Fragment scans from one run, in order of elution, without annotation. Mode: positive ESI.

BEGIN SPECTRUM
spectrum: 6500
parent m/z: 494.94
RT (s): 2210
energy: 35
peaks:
[333.10, 100]
END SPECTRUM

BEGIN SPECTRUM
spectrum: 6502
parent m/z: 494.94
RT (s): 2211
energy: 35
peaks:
[333.09, 100]
END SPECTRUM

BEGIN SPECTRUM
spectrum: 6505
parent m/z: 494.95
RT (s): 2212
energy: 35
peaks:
[333.08, 100]
END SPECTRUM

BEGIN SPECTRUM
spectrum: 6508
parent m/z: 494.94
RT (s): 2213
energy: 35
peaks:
[333.10, 100] / [334.21, 2]
END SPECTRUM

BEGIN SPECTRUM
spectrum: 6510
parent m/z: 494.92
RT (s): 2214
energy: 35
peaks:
[333.13, 100]
END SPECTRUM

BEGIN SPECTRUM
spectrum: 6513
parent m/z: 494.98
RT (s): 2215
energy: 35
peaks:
[333.04, 100] / [334.13, 3]
END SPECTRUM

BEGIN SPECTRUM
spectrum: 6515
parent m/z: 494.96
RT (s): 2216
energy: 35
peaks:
[333.13, 100] / [334.14, 3]
END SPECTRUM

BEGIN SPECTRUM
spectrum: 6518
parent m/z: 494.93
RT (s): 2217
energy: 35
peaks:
[333.08, 100] / [334.18, 3]
END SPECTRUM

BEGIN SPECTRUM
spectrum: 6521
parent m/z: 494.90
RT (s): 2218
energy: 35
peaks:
[333.10, 100]
END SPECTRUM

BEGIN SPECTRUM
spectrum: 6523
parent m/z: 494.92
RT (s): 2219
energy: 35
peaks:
[333.06, 100]
END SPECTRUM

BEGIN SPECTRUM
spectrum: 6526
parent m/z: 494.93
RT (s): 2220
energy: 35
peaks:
[333.15, 100] / [334.25, 2]
END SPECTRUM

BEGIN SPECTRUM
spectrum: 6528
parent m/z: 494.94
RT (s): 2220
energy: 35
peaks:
[333.10, 100]
END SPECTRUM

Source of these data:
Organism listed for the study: Lotus japonicus
Instrument: LTQ-FT (Thermo Fisher Scientific)
Run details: tissue: flower; ecotype: B-129; organism: Lotus japonicus
Project: Metabolic profiling of flavonoids in Lotus japonicus
Repository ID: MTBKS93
